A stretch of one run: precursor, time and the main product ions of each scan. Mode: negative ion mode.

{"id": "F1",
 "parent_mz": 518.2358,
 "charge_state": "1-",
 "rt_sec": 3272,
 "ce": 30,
 "peaks": [[124.856, 18], [204.204, 16], [218.042, 17], [218.848, 19], [317.927, 19], [365.256, 19], [366.398, 19], [385.258, 87], [394.964, 18], [415.233, 100], [416.238, 25], [429.248, 78], [473.238, 52], [512.084, 21], [518.238, 31]]}

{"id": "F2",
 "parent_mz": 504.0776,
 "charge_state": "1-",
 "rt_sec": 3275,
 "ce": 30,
 "peaks": [[51.944, 11], [94.133, 12], [102.947, 15], [111.091, 11], [146.937, 58], [153.033, 14], [167.137, 15], [190.927, 19], [241.863, 15], [303.938, 17], [345.983, 27], [382.962, 14], [388.029, 29], [412.065, 16], [430.078, 100], [448.087, 42]]}

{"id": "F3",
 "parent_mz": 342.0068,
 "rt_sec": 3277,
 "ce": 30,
 "peaks": [[102.947, 67], [103.919, 18], [112.900, 9], [122.867, 10], [136.908, 28], [138.905, 22], [146.937, 98], [150.914, 15], [166.908, 11], [181.896, 29], [182.897, 12], [183.912, 87], [190.928, 51], [207.063, 13], [208.839, 11], [223.058, 43], [224.061, 12], [225.960, 15], [238.768, 11], [239.054, 18], [251.054, 45], [252.054, 16], [267.048, 55], [268.052, 14], [295.042, 79], [296.045, 18], [313.054, 100], [314.055, 25]]}

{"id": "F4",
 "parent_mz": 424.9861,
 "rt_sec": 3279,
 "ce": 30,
 "peaks": [[600.854, 58], [1009.807, 78], [3509.111, 86], [4867.761, 100], [5532.721, 97]]}

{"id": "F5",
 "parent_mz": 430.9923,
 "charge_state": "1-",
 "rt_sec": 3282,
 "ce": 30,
 "peaks": [[52.042, 53], [57.910, 74], [61.990, 56], [76.961, 65], [139.005, 94], [171.131, 68], [230.985, 100], [337.966, 78], [386.476, 77]]}

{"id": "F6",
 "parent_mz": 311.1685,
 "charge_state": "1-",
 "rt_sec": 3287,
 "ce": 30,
 "peaks": [[87.052, 5], [106.019, 4], [118.943, 5], [160.062, 5], [183.012, 6], [240.215, 5], [311.168, 100]]}

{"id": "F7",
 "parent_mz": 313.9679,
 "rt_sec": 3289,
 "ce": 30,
 "peaks": [[52.004, 79], [70.968, 63], [129.053, 64], [267.048, 100], [278.854, 78]]}

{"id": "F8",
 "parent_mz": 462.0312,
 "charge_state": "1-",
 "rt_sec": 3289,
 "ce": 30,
 "peaks": [[146.937, 17], [148.058, 16], [241.863, 24], [243.880, 18], [261.891, 43], [303.938, 52], [340.728, 16], [345.983, 63], [369.011, 28], [370.020, 20], [388.031, 100], [389.031, 31], [406.041, 27], [434.035, 18]]}

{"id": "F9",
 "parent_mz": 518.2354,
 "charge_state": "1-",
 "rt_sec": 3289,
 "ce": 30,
 "peaks": [[129.061, 19], [139.990, 21], [228.244, 25], [262.986, 26], [385.259, 63], [415.231, 100], [416.236, 30], [429.246, 52], [473.242, 31]]}

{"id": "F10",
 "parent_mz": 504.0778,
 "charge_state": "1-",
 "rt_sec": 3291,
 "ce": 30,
 "peaks": [[82.097, 11], [102.948, 12], [111.131, 9], [137.969, 9], [146.937, 41], [190.927, 25], [261.890, 17], [345.983, 40], [353.013, 14], [388.030, 28], [430.076, 100], [448.085, 50]]}

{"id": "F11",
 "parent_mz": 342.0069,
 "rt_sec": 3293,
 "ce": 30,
 "peaks": [[64.073, 8], [85.111, 8], [90.970, 8], [92.027, 8], [102.947, 49], [103.919, 10], [136.908, 17], [138.905, 25], [140.090, 9], [146.937, 100], [160.895, 9], [166.909, 16], [174.104, 10], [180.898, 11], [181.896, 22], [182.896, 11], [183.913, 71], [190.927, 20], [204.259, 9], [207.063, 12], [210.935, 8], [223.058, 38], [225.960, 19], [251.053, 48], [252.054, 13], [267.048, 50], [268.051, 14], [285.945, 8], [295.043, 63], [296.045, 21], [313.053, 61], [314.015, 8], [314.055, 24]]}

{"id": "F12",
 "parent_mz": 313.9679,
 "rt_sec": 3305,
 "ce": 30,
 "peaks": [[61.987, 37], [67.759, 20], [71.871, 20], [76.498, 19], [91.576, 100], [244.934, 73], [294.371, 28], [297.069, 34]]}

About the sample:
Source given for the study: Reticulitermes speratus
Acquired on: Q Exactive
This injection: organism: Reticulitermes speratus; isolate: PKMC_MT548; sex: male; tissue: Primary king midgut content
